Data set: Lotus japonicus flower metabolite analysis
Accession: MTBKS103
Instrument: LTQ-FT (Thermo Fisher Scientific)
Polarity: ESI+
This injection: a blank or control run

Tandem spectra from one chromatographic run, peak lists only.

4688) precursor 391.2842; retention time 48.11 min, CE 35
148.960 : 1.00; 278.913 : 0.31; 166.936 : 0.27; 345.192 : 0.08; 149.967 : 0.08; 373.402 : 0.07; 327.094 : 0.06; 372.787 : 0.04; 280.040 : 0.03; 372.078 : 0.03; 381.272 : 0.02.

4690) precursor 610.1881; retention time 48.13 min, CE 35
355.069 : 1.00; 356.190 : 0.30; 267.020 : 0.24; 281.100 : 0.10; 564.934 : 0.07; 562.951 : 0.05; 591.104 : 0.05; 413.380 : 0.05; 221.276 : 0.05; 574.894 : 0.04; 250.906 : 0.04; 268.067 : 0.04; 284.871 : 0.04; 563.849 : 0.04; 370.962 : 0.03; 269.130 : 0.03; 414.921 : 0.03; 572.886 : 0.02.

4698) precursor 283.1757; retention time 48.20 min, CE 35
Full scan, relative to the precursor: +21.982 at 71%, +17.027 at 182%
239.078 : 1.00; 133.165 : 0.11; 177.006 : 0.09; 266.895 : 0.07; 89.104 : 0.04.

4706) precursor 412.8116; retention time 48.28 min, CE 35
393.206 : 1.00; 394.191 : 0.51; 395.178 : 0.44; 301.123 : 0.34; 375.424 : 0.12; 370.763 : 0.11; 366.701 : 0.10; 365.153 : 0.09; 396.225 : 0.09; 283.195 : 0.08; 302.127 : 0.08; 319.208 : 0.08; 367.329 : 0.08; 345.061 : 0.07; 372.007 : 0.07; 377.222 : 0.06; 368.114 : 0.06; 370.042 : 0.06.

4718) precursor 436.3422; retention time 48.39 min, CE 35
390.954 : 1.00; 372.096 : 0.15; 392.104 : 0.10; 373.264 : 0.06; 371.127 : 0.06; 355.086 : 0.05; 394.719 : 0.05; 417.167 : 0.05; 354.389 : 0.04; 388.934 : 0.04; 418.983 : 0.04; 344.957 : 0.03; 400.814 : 0.03; 399.133 : 0.02; 149.089 : 0.02.

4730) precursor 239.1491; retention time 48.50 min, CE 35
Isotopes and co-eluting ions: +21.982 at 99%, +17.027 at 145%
195.131 : 1.00; 132.991 : 0.56; 89.074 : 0.21; 176.992 : 0.12; 193.057 : 0.06; 151.187 : 0.05; 221.107 : 0.04; 134.036 : 0.04.

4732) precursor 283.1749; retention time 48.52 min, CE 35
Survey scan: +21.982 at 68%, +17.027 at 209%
239.108 : 1.00; 133.028 : 0.09; 177.000 : 0.07; 89.026 : 0.04; 267.042 : 0.04.

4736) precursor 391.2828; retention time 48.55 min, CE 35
149.024 : 1.00; 278.914 : 0.34; 166.981 : 0.23; 260.937 : 0.09; 373.099 : 0.06; 327.159 : 0.06; 345.154 : 0.06; 150.040 : 0.05; 279.832 : 0.04; 372.163 : 0.04; 348.892 : 0.03; 350.886 : 0.02; 346.231 : 0.02; 374.229 : 0.02; 354.791 : 0.02.

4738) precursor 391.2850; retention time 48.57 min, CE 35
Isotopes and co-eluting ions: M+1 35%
148.998 : 1.00; 278.875 : 0.30; 166.953 : 0.26; 373.079 : 0.09; 345.013 : 0.09; 150.053 : 0.05; 280.043 : 0.04; 350.915 : 0.04; 348.906 : 0.03; 326.884 : 0.03; 349.919 : 0.03; 295.323 : 0.03; 374.057 : 0.02; 355.251 : 0.02.

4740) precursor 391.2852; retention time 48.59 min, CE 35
148.958 : 1.00; 278.993 : 0.29; 166.928 : 0.18; 345.033 : 0.07; 373.199 : 0.07; 326.800 : 0.06; 150.019 : 0.04; 372.200 : 0.03; 280.017 : 0.03; 350.028 : 0.03; 350.919 : 0.02; 346.111 : 0.02.

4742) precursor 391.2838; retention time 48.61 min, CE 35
148.967 : 1.00; 278.959 : 0.39; 166.921 : 0.29; 373.220 : 0.11; 327.036 : 0.08; 345.065 : 0.08; 150.076 : 0.05; 350.761 : 0.05; 372.221 : 0.05; 279.963 : 0.04; 355.100 : 0.03; 295.253 : 0.03; 348.880 : 0.03; 308.906 : 0.02; 374.407 : 0.02; 344.125 : 0.02.

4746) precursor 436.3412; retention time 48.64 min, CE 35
390.945 : 1.00; 372.092 : 0.15; 392.067 : 0.10; 355.163 : 0.05; 373.144 : 0.03; 371.361 : 0.03; 417.047 : 0.03; 399.124 : 0.02; 401.161 : 0.02; 389.098 : 0.02; 149.005 : 0.02.

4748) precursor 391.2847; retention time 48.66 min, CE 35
149.048 : 1.00; 278.927 : 0.38; 166.931 : 0.27; 326.978 : 0.11; 373.181 : 0.10; 372.193 : 0.06; 150.052 : 0.05; 344.952 : 0.05; 295.198 : 0.04; 308.841 : 0.04; 167.978 : 0.03; 355.092 : 0.02.

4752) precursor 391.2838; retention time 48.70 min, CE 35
149.094 : 1.00; 278.977 : 0.27; 166.880 : 0.20; 327.056 : 0.11; 373.213 : 0.09; 260.254 : 0.07; 372.164 : 0.06; 344.847 : 0.06; 295.177 : 0.05; 260.893 : 0.05; 150.027 : 0.05; 347.068 : 0.03; 309.039 : 0.03; 374.241 : 0.02; 355.069 : 0.02; 279.988 : 0.02; 167.905 : 0.02; 350.889 : 0.02.

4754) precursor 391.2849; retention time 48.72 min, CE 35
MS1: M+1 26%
149.107 : 1.00; 278.928 : 0.37; 166.935 : 0.28; 373.109 : 0.11; 327.007 : 0.10; 345.013 : 0.08; 295.220 : 0.05; 150.105 : 0.05; 371.995 : 0.05; 309.221 : 0.04; 346.999 : 0.03; 276.891 : 0.03; 370.945 : 0.02; 374.145 : 0.02.

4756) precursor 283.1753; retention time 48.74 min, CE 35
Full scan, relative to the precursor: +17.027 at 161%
239.108 : 1.00; 133.041 : 0.09; 177.011 : 0.06; 89.104 : 0.04; 266.896 : 0.04.

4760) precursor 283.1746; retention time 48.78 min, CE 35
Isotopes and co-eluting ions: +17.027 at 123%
239.107 : 1.00; 133.086 : 0.08; 177.072 : 0.07; 89.075 : 0.04; 266.988 : 0.04.

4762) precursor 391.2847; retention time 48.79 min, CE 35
148.962 : 1.00; 278.922 : 0.32; 166.993 : 0.26; 327.021 : 0.10; 344.859 : 0.09; 373.138 : 0.08; 150.024 : 0.07; 372.031 : 0.05; 295.311 : 0.05; 309.080 : 0.04; 280.002 : 0.03; 259.876 : 0.02; 328.096 : 0.02; 349.013 : 0.02; 350.959 : 0.02.

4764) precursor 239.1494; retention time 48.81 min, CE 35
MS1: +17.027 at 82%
195.175 : 1.00; 133.006 : 0.67; 89.001 : 0.29; 177.054 : 0.14; 192.959 : 0.05; 151.142 : 0.05; 221.182 : 0.04; 134.027 : 0.04; 196.818 : 0.03.

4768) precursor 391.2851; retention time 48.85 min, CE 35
148.968 : 1.00; 278.957 : 0.34; 166.991 : 0.23; 327.072 : 0.11; 373.138 : 0.11; 260.731 : 0.08; 345.122 : 0.08; 372.113 : 0.08; 260.120 : 0.07; 150.033 : 0.07; 295.300 : 0.06; 308.911 : 0.04; 350.947 : 0.03; 374.449 : 0.03; 279.928 : 0.02; 277.242 : 0.02.

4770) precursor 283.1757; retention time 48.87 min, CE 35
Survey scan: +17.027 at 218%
239.071 : 1.00; 133.143 : 0.11; 177.122 : 0.07; 266.858 : 0.06; 89.074 : 0.05.

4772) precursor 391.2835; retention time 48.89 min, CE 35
149.012 : 1.00; 278.878 : 0.31; 166.954 : 0.28; 327.043 : 0.12; 150.103 : 0.08; 373.149 : 0.08; 345.024 : 0.06; 372.052 : 0.06; 279.876 : 0.03; 308.876 : 0.03; 355.066 : 0.03; 328.060 : 0.03; 368.943 : 0.02; 329.324 : 0.02.

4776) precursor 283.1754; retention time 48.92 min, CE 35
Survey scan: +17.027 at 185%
239.088 : 1.00; 133.031 : 0.08; 177.057 : 0.07; 266.894 : 0.05; 88.984 : 0.05.

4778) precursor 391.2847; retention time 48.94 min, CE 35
149.029 : 1.00; 166.933 : 0.26; 278.857 : 0.22; 373.117 : 0.10; 327.029 : 0.07; 344.978 : 0.07; 372.228 : 0.05; 150.136 : 0.05; 309.213 : 0.03; 277.180 : 0.03; 351.067 : 0.03; 374.106 : 0.02; 375.266 : 0.02; 349.054 : 0.02.

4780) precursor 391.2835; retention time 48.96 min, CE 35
148.971 : 1.00; 278.957 : 0.30; 167.016 : 0.25; 326.827 : 0.13; 373.241 : 0.12; 150.092 : 0.10; 260.815 : 0.09; 260.214 : 0.09; 345.148 : 0.09; 372.170 : 0.05; 277.206 : 0.03; 295.105 : 0.03; 348.119 : 0.03; 374.296 : 0.02; 328.037 : 0.02; 349.142 : 0.02; 350.881 : 0.02; 279.833 : 0.02.

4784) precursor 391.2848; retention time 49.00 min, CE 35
149.112 : 1.00; 279.015 : 0.34; 166.947 : 0.26; 373.036 : 0.12; 260.741 : 0.11; 371.980 : 0.08; 345.014 : 0.08; 150.047 : 0.07; 327.067 : 0.07; 279.882 : 0.05; 295.217 : 0.04; 308.996 : 0.03; 348.861 : 0.03; 278.296 : 0.02; 259.991 : 0.02; 346.351 : 0.02; 328.105 : 0.02.

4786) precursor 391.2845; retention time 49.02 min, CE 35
148.994 : 1.00; 278.919 : 0.33; 167.044 : 0.27; 373.048 : 0.12; 327.005 : 0.08; 345.059 : 0.07; 371.994 : 0.06; 150.175 : 0.05; 295.290 : 0.04; 350.954 : 0.03; 347.073 : 0.03; 280.083 : 0.02; 308.962 : 0.02; 349.303 : 0.02.

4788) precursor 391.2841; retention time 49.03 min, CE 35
148.960 : 1.00; 278.982 : 0.28; 166.980 : 0.25; 327.062 : 0.10; 373.113 : 0.10; 345.220 : 0.07; 350.927 : 0.06; 372.160 : 0.05; 150.127 : 0.03; 329.240 : 0.03; 168.057 : 0.02; 279.861 : 0.02; 322.815 : 0.02; 347.095 : 0.02.

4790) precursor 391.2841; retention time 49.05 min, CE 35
148.974 : 1.00; 278.963 : 0.31; 166.898 : 0.21; 372.227 : 0.09; 326.964 : 0.08; 345.050 : 0.08; 373.322 : 0.05; 351.016 : 0.04; 150.068 : 0.03; 295.248 : 0.03; 346.137 : 0.03; 327.891 : 0.02; 280.008 : 0.02.

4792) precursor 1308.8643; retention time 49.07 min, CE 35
1287.994 : 1.00; 1056.261 : 0.70; 1251.541 : 0.66; 1272.692 : 0.66; 963.952 : 0.58; 1076.458 : 0.47; 751.984 : 0.45; 1271.803 : 0.41; 1001.539 : 0.36; 884.042 : 0.34; 1195.041 : 0.34; 1260.346 : 0.31; 936.028 : 0.22; 1172.762 : 0.19; 1145.806 : 0.17; 1233.595 : 0.15; 965.358 : 0.15; 1034.817 : 0.14.

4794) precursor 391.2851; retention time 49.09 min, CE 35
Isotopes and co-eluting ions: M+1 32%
148.997 : 1.00; 278.872 : 0.32; 166.902 : 0.26; 345.109 : 0.10; 373.180 : 0.10; 326.952 : 0.10; 150.077 : 0.08; 372.196 : 0.07; 344.377 : 0.03; 346.990 : 0.02.

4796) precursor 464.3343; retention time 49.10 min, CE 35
417.016 : 1.00; 419.014 : 0.79; 445.002 : 0.55; 422.953 : 0.35; 447.041 : 0.35; 417.889 : 0.34; 436.750 : 0.28; 446.205 : 0.24; 434.480 : 0.19; 454.398 : 0.19; 392.753 : 0.17; 165.071 : 0.17; 422.133 : 0.16; 405.192 : 0.13; 420.935 : 0.12; 401.077 : 0.12; 369.408 : 0.12; 282.986 : 0.10.

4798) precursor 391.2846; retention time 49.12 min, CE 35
148.998 : 1.00; 278.831 : 0.30; 167.005 : 0.25; 373.128 : 0.11; 150.091 : 0.07; 345.069 : 0.07; 327.059 : 0.06; 372.012 : 0.06; 349.016 : 0.03; 259.212 : 0.02.

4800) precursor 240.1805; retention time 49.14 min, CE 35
195.076 : 1.00; 133.067 : 0.37; 89.119 : 0.17; 176.973 : 0.08; 196.114 : 0.06; 151.080 : 0.03; 134.148 : 0.02.

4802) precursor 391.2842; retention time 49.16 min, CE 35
149.057 : 1.00; 278.841 : 0.29; 167.021 : 0.23; 373.126 : 0.11; 345.148 : 0.09; 150.198 : 0.07; 327.200 : 0.06; 372.218 : 0.05; 350.932 : 0.05; 374.215 : 0.03; 167.982 : 0.03; 347.000 : 0.02; 349.007 : 0.02; 259.969 : 0.02; 349.892 : 0.02.

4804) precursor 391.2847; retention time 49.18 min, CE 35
149.027 : 1.00; 278.875 : 0.27; 166.889 : 0.22; 373.138 : 0.10; 150.039 : 0.08; 327.051 : 0.05; 345.060 : 0.05; 372.053 : 0.04; 351.039 : 0.03; 349.893 : 0.03; 308.888 : 0.03; 346.019 : 0.02; 348.833 : 0.02.

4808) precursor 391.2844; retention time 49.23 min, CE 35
149.004 : 1.00; 278.938 : 0.33; 166.981 : 0.25; 260.787 : 0.10; 373.183 : 0.10; 327.121 : 0.06; 150.062 : 0.05; 260.169 : 0.05; 345.101 : 0.04; 350.884 : 0.04; 349.080 : 0.03; 372.192 : 0.03; 279.934 : 0.03; 277.198 : 0.02.

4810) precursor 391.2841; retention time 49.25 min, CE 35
149.090 : 1.00; 278.877 : 0.26; 166.902 : 0.24; 373.157 : 0.09; 372.018 : 0.06; 345.044 : 0.05; 327.074 : 0.05; 150.059 : 0.04; 350.897 : 0.03; 280.000 : 0.02; 348.974 : 0.02; 349.993 : 0.02; 277.002 : 0.02.

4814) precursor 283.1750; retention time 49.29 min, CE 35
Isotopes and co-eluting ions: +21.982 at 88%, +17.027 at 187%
239.132 : 1.00; 132.987 : 0.10; 177.109 : 0.07; 89.108 : 0.05.

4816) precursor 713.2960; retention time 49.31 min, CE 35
694.526 : 1.00; 693.670 : 0.82; 696.074 : 0.76; 666.871 : 0.75; 665.936 : 0.72; 667.826 : 0.70; 626.702 : 0.63; 625.258 : 0.57; 655.842 : 0.45; 651.303 : 0.44; 612.225 : 0.39; 576.111 : 0.35; 627.946 : 0.32; 673.052 : 0.30; 692.396 : 0.30; 614.659 : 0.28; 576.950 : 0.28; 578.732 : 0.28.

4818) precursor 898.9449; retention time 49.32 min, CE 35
851.109 : 1.00; 880.932 : 0.51; 874.938 : 0.39; 822.189 : 0.39; 762.788 : 0.36; 852.531 : 0.34; 860.502 : 0.33; 830.822 : 0.25; 669.022 : 0.24; 845.942 : 0.23; 877.994 : 0.23; 709.912 : 0.21; 881.846 : 0.21; 783.987 : 0.19; 879.159 : 0.19; 642.367 : 0.18; 524.867 : 0.18; 784.842 : 0.17.

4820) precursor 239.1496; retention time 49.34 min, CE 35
195.100 : 1.00; 133.041 : 0.62; 89.029 : 0.24; 176.976 : 0.11; 193.038 : 0.05; 151.107 : 0.04; 134.111 : 0.04; 221.020 : 0.03; 196.804 : 0.02.

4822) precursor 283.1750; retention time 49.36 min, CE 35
239.127 : 1.00; 133.060 : 0.09; 176.952 : 0.06; 89.090 : 0.04.

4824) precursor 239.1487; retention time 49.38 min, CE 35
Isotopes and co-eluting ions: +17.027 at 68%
195.048 : 1.00; 132.994 : 0.68; 88.990 : 0.30; 176.999 : 0.15; 193.071 : 0.06; 151.186 : 0.06; 221.098 : 0.05; 134.136 : 0.04; 198.020 : 0.02.

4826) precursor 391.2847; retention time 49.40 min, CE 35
148.988 : 1.00; 278.986 : 0.34; 166.949 : 0.27; 150.056 : 0.07; 372.336 : 0.07; 373.184 : 0.06; 326.992 : 0.05; 348.790 : 0.04; 350.826 : 0.03; 345.124 : 0.03; 280.114 : 0.03; 328.323 : 0.02; 259.940 : 0.02; 374.398 : 0.02.

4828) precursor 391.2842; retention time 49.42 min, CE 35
148.959 : 1.00; 278.899 : 0.31; 167.041 : 0.20; 260.731 : 0.10; 345.077 : 0.07; 373.148 : 0.07; 150.085 : 0.06; 327.032 : 0.05; 308.843 : 0.04; 260.034 : 0.04; 372.096 : 0.03; 375.017 : 0.03; 350.931 : 0.03; 346.281 : 0.02; 280.064 : 0.02.

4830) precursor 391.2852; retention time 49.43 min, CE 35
148.959 : 1.00; 278.911 : 0.34; 166.996 : 0.22; 327.008 : 0.10; 373.087 : 0.08; 372.205 : 0.05; 150.107 : 0.05; 344.764 : 0.04; 279.826 : 0.03; 346.150 : 0.02; 298.947 : 0.02; 350.710 : 0.02.

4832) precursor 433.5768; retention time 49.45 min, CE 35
415.159 : 1.00; 371.100 : 0.77; 416.191 : 0.25; 369.228 : 0.14; 353.341 : 0.13; 370.395 : 0.10; 351.216 : 0.09; 391.738 : 0.05; 417.189 : 0.03; 386.927 : 0.03.

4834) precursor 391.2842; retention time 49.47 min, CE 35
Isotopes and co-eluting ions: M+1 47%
148.997 : 1.00; 278.941 : 0.29; 167.011 : 0.26; 373.142 : 0.09; 372.156 : 0.06; 327.073 : 0.05; 149.962 : 0.05; 308.983 : 0.05; 345.087 : 0.04; 350.877 : 0.04; 279.988 : 0.03; 349.945 : 0.02; 348.876 : 0.02; 298.964 : 0.02; 298.000 : 0.02.

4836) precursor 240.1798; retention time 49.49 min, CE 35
195.077 : 1.00; 133.033 : 0.40; 88.934 : 0.16; 177.020 : 0.08; 196.194 : 0.07; 151.130 : 0.03.

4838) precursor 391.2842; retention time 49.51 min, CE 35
148.966 : 1.00; 278.969 : 0.34; 167.011 : 0.24; 373.134 : 0.08; 150.126 : 0.08; 345.031 : 0.06; 309.268 : 0.06; 326.942 : 0.06; 372.160 : 0.04; 350.964 : 0.03; 279.990 : 0.03; 347.138 : 0.03; 374.409 : 0.02; 295.148 : 0.02; 349.935 : 0.02; 259.884 : 0.02.

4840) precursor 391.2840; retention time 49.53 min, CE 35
149.007 : 1.00; 278.970 : 0.26; 167.001 : 0.23; 373.119 : 0.11; 150.108 : 0.05; 309.066 : 0.05; 372.208 : 0.04; 327.070 : 0.04; 345.073 : 0.04; 349.056 : 0.03; 278.323 : 0.03; 279.879 : 0.03; 259.880 : 0.03; 374.094 : 0.02; 168.150 : 0.02; 343.956 : 0.02.

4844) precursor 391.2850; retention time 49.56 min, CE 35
148.970 : 1.00; 278.905 : 0.26; 166.925 : 0.25; 373.138 : 0.10; 327.152 : 0.08; 150.067 : 0.07; 309.173 : 0.04; 372.156 : 0.04; 345.002 : 0.04; 374.145 : 0.03; 346.108 : 0.03; 350.872 : 0.02.

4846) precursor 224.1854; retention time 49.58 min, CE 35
207.083 : 1.00.

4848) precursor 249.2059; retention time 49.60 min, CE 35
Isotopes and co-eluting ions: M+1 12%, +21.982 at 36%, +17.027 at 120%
207.043 : 1.00; 174.034 : 0.50; 173.038 : 0.17; 116.032 : 0.14; 115.011 : 0.12; 175.114 : 0.08; 231.931 : 0.05; 118.115 : 0.05; 176.106 : 0.04; 210.941 : 0.03; 233.022 : 0.03; 209.867 : 0.03; 102.002 : 0.02.

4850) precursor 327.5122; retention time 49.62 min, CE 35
283.122 : 1.00; 133.138 : 0.09; 177.040 : 0.04.

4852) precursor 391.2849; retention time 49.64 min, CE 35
149.082 : 1.00; 278.990 : 0.34; 167.023 : 0.22; 373.261 : 0.11; 372.269 : 0.08; 150.017 : 0.07; 308.957 : 0.05; 327.324 : 0.04; 348.906 : 0.03; 279.976 : 0.03; 278.345 : 0.03; 345.329 : 0.03; 277.044 : 0.03; 351.012 : 0.02.

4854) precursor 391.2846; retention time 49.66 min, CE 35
148.980 : 1.00; 166.907 : 0.25; 279.080 : 0.21; 373.237 : 0.05; 149.990 : 0.05; 279.994 : 0.05; 372.040 : 0.05; 345.078 : 0.05; 327.129 : 0.04; 309.026 : 0.04; 351.016 : 0.03.

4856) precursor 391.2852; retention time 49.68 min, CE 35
149.026 : 1.00; 278.862 : 0.33; 166.961 : 0.22; 373.150 : 0.10; 150.020 : 0.07; 327.171 : 0.06; 371.962 : 0.05; 344.870 : 0.04; 279.981 : 0.04; 308.967 : 0.03.

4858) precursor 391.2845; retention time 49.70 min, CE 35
149.029 : 1.00; 278.896 : 0.28; 166.921 : 0.21; 373.158 : 0.10; 372.106 : 0.07; 327.031 : 0.07; 279.975 : 0.04; 345.173 : 0.04; 309.139 : 0.03; 150.139 : 0.03; 348.809 : 0.02; 344.302 : 0.02; 350.819 : 0.02; 374.179 : 0.02.

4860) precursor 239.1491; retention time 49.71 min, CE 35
195.126 : 1.00; 132.991 : 0.48; 89.009 : 0.21; 177.033 : 0.11; 193.084 : 0.04; 151.088 : 0.04; 221.044 : 0.04; 134.120 : 0.03.

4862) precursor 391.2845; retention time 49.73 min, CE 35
149.007 : 1.00; 278.926 : 0.32; 166.870 : 0.26; 260.754 : 0.08; 327.113 : 0.06; 150.090 : 0.06; 373.250 : 0.05; 345.063 : 0.05; 279.905 : 0.04; 259.953 : 0.03; 277.158 : 0.03; 372.054 : 0.03; 350.833 : 0.03; 349.258 : 0.02; 168.078 : 0.02.

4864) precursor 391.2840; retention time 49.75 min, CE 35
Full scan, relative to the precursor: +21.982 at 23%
148.990 : 1.00; 278.924 : 0.29; 166.946 : 0.25; 373.104 : 0.08; 150.101 : 0.07; 345.050 : 0.05; 279.936 : 0.04; 327.017 : 0.04; 372.154 : 0.03; 374.108 : 0.02.

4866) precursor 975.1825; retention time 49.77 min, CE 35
928.437 : 1.00; 937.002 : 0.43; 915.163 : 0.39; 542.992 : 0.39; 860.677 : 0.38; 932.793 : 0.36; 732.830 : 0.31; 929.210 : 0.26; 841.540 : 0.26; 810.693 : 0.25; 889.933 : 0.24; 894.758 : 0.23; 876.828 : 0.22; 827.184 : 0.21; 531.359 : 0.20; 893.379 : 0.19; 741.912 : 0.18; 929.951 : 0.17.

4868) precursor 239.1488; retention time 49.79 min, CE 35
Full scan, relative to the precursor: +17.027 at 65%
195.236 : 1.00; 132.998 : 0.58; 88.990 : 0.23; 176.934 : 0.12; 151.097 : 0.05; 192.985 : 0.05; 134.007 : 0.03; 221.169 : 0.03.

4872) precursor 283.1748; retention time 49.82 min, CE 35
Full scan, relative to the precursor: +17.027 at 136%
239.089 : 1.00; 133.131 : 0.09; 177.022 : 0.07; 89.009 : 0.04; 195.125 : 0.02.

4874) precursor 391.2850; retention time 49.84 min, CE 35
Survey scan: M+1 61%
149.051 : 1.00; 278.919 : 0.33; 166.942 : 0.25; 373.183 : 0.09; 326.743 : 0.05; 150.019 : 0.05; 280.018 : 0.05; 372.106 : 0.05; 374.363 : 0.03; 371.269 : 0.02; 349.270 : 0.02.

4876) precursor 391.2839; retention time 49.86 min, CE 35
148.989 : 1.00; 279.046 : 0.28; 167.011 : 0.25; 373.224 : 0.09; 326.691 : 0.05; 150.102 : 0.05; 372.206 : 0.04; 279.975 : 0.03; 259.954 : 0.03; 168.103 : 0.02; 327.294 : 0.02.

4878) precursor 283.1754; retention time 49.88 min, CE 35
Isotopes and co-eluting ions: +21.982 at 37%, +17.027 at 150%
239.099 : 1.00; 133.078 : 0.09; 177.050 : 0.08; 89.106 : 0.05.

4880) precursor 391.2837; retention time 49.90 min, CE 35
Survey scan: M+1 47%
148.970 : 1.00; 278.938 : 0.29; 166.976 : 0.23; 373.288 : 0.09; 150.073 : 0.07; 326.986 : 0.05; 374.102 : 0.03; 279.954 : 0.03; 371.995 : 0.02; 308.980 : 0.02; 345.240 : 0.02.

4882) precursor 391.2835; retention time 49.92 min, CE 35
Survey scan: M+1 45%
149.029 : 1.00; 278.834 : 0.31; 166.932 : 0.24; 260.718 : 0.12; 327.077 : 0.08; 373.223 : 0.07; 150.103 : 0.06; 259.958 : 0.05; 280.121 : 0.04.

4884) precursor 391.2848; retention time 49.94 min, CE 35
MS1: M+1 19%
148.961 : 1.00; 279.046 : 0.32; 167.022 : 0.23; 373.278 : 0.08; 150.054 : 0.07; 372.286 : 0.06; 374.309 : 0.05; 327.094 : 0.04.

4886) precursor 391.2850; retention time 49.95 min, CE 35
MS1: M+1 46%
149.046 : 1.00; 278.970 : 0.31; 167.065 : 0.20; 373.198 : 0.10; 260.824 : 0.09; 150.126 : 0.05; 260.110 : 0.05; 326.892 : 0.04; 372.138 : 0.04.

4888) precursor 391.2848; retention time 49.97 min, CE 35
149.004 : 1.00; 278.898 : 0.30; 166.894 : 0.25; 260.575 : 0.12; 373.166 : 0.10; 327.060 : 0.06; 150.029 : 0.06; 372.009 : 0.05; 345.218 : 0.02; 279.956 : 0.02; 167.949 : 0.02.
